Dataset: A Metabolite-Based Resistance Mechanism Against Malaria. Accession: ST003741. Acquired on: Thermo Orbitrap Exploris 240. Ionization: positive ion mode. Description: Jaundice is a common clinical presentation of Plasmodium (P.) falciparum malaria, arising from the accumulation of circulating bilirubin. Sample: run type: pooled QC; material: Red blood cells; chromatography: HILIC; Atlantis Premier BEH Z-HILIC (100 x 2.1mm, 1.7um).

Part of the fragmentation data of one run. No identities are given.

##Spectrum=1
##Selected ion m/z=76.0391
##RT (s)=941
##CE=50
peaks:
58.6084 [43]; 59.4443 [41]; 64.7584 [43]; 69.0970 [45]
76.0392 [100]

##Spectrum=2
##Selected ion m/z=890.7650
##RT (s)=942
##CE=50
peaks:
451.1996 [100]; 883.0458 [93]

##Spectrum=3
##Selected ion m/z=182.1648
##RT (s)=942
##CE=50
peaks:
54.7112 [90]; 70.1159 [95]; 115.5637 [100]; 139.1216 [96]

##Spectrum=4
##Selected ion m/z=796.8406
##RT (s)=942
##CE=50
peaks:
410.8167 [73]; 421.6359 [73]; 422.3555 [77]; 429.5007 [67]
430.2905 [67]; 446.7552 [67]; 487.8077 [74]; 601.6396 [100]
657.8295 [80]; 662.6400 [69]; 687.4106 [71]; 709.5934 [83]
750.3055 [79]; 752.7673 [81]

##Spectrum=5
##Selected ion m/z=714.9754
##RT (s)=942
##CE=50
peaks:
660.9671 [100]

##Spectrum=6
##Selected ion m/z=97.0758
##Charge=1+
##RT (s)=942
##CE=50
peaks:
94.1680 [13]; 97.0759 [100]

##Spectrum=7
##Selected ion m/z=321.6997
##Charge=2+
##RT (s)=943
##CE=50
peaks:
72.4868 [86]; 74.5331 [83]; 76.7529 [95]; 136.1575 [80]
304.8228 [94]; 340.0116 [100]; 555.8638 [83]

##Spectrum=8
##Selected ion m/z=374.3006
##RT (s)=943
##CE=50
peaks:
54.9960 [100]; 101.8844 [96]; 162.9741 [98]; 266.8853 [92]

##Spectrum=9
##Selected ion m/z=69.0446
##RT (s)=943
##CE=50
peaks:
41.0137 [13]; 49.2055 [14]; 69.0446 [100]

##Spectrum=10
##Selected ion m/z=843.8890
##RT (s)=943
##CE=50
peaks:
600.8269 [92]; 772.0332 [94]; 808.5187 [100]

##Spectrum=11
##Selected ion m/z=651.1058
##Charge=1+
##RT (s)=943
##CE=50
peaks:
154.1122 [35]; 344.0223 [100]; 444.0645 [42]; 594.0988 [32]

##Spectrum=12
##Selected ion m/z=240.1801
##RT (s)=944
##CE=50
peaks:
82.8693 [80]; 94.9432 [82]; 198.9393 [100]; 204.0662 [92]

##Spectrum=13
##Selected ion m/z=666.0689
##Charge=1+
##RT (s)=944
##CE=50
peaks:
76.7611 [93]; 86.3144 [87]; 88.8798 [98]; 98.1430 [100]
142.9492 [94]; 235.8134 [85]; 238.5794 [77]; 292.4691 [95]

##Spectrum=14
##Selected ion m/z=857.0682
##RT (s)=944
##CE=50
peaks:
691.9749 [100]

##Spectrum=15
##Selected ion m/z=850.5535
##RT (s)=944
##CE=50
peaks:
101.8510 [50]; 101.8880 [51]; 110.0714 [100]; 217.8057 [50]

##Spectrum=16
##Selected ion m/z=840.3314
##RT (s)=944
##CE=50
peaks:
94.0958 [72]; 110.0714 [100]; 563.8761 [92]; 826.9406 [81]

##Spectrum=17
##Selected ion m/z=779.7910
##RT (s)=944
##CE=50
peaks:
436.1207 [95]; 454.8654 [70]; 461.2013 [93]; 482.6120 [73]
484.6940 [78]; 489.6657 [81]; 493.1238 [91]; 505.1400 [97]
617.7926 [78]; 625.9808 [89]; 679.7737 [74]; 752.6885 [100]

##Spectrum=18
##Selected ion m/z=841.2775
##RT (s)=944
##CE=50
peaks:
424.0528 [75]; 448.5547 [76]; 491.5895 [74]; 567.3958 [78]
569.9070 [76]; 600.5800 [82]; 617.4130 [76]; 629.8556 [84]
718.1666 [100]; 718.4069 [81]; 718.6776 [78]; 733.5278 [97]
764.6679 [83]; 816.0799 [78]

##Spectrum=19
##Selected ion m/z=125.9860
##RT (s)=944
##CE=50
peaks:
62.9458 [61]; 84.9598 [100]; 94.0413 [58]; 109.0368 [61]

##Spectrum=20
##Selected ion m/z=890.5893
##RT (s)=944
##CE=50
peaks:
468.3280 [100]

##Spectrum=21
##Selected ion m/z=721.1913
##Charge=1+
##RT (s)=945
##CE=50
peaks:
110.0705 [100]; 266.9681 [95]; 315.8464 [100]; 349.3915 [98]
426.8738 [95]; 493.3240 [91]; 585.6046 [99]

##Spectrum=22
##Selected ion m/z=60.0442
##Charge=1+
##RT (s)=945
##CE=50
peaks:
42.0337 [3]; 43.0178 [38]; 60.0443 [100]

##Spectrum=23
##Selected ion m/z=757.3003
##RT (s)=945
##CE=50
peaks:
84.0807 [80]; 86.0964 [75]; 94.0379 [28]; 110.0718 [100]
114.1429 [39]; 120.0805 [45]; 129.1033 [44]; 148.0698 [28]

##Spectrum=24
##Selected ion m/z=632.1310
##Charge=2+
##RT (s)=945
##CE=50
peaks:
133.5027 [64]; 158.7457 [74]; 160.5185 [73]; 228.4213 [100]
246.5191 [78]; 487.9117 [73]; 498.2678 [76]; 1121.7593 [86]

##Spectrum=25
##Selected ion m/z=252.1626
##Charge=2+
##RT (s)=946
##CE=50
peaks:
56.0495 [5]; 58.0652 [8]; 60.0808 [6]; 67.0542 [7]
82.0651 [6]; 84.0443 [9]; 84.0807 [100]; 85.0649 [6]
100.0756 [27]; 117.1021 [29]; 127.0867 [5]; 129.1022 [10]
133.6153 [5]; 169.0970 [17]; 183.1494 [6]; 228.1703 [8]
243.1581 [6]; 252.1657 [9]; 375.2253 [15]

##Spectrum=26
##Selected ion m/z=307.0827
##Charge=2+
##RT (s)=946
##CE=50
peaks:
76.0218 [10]; 84.0443 [100]; 91.0780 [10]; 130.0502 [39]
162.0216 [12]; 177.0339 [15]; 179.0493 [12]; 191.9930 [10]
230.0403 [10]; 231.0436 [22]; 239.2537 [9]; 419.3537 [10]
521.9285 [10]

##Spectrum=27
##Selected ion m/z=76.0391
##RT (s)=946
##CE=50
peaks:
74.9368 [46]; 76.0393 [100]

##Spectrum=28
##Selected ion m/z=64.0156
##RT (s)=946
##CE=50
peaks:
49.0901 [86]; 49.6931 [100]; 54.9053 [95]; 58.2314 [80]

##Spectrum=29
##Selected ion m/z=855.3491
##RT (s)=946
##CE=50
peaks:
110.0711 [100]; 249.7504 [42]; 389.0076 [47]; 658.6824 [43]

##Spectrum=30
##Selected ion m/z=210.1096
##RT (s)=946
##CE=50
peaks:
49.9928 [79]; 70.9575 [92]; 89.0707 [81]; 151.0387 [100]

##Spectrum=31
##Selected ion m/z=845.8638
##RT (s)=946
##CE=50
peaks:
110.0711 [95]; 129.1026 [100]; 154.9598 [38]; 426.3335 [43]

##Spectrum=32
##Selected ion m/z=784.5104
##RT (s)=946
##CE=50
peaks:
142.5337 [73]; 212.8459 [100]; 528.6564 [99]

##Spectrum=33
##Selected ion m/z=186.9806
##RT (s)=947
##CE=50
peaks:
67.6938 [41]; 99.0127 [51]; 119.9752 [100]; 159.5955 [38]
164.8207 [39]

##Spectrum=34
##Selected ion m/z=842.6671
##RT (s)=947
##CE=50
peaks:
110.0710 [100]; 120.0816 [29]; 129.1023 [34]; 136.0756 [28]

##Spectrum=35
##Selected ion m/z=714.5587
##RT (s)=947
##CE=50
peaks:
480.1392 [94]; 707.7372 [100]

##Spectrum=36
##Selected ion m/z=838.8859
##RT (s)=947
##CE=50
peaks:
110.0709 [100]; 206.7611 [81]; 670.3359 [96]; 815.1055 [80]
822.6731 [85]

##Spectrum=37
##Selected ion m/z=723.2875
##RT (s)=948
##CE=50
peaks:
84.0804 [38]; 86.0963 [63]; 110.0717 [100]; 141.1269 [46]

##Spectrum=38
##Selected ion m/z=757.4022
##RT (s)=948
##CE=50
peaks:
84.0806 [75]; 86.0968 [63]; 110.0713 [100]; 129.1029 [42]
167.1643 [36]; 438.6548 [41]

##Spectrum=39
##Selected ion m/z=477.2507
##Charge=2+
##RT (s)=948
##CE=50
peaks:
101.0293 [38]; 103.8128 [45]; 110.0715 [100]; 156.0450 [42]
156.0764 [53]; 228.4187 [44]; 233.1760 [43]

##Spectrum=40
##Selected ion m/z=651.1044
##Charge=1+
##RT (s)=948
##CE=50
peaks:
179.9050 [44]; 344.0223 [100]; 346.0364 [45]; 378.0121 [83]
651.1135 [58]
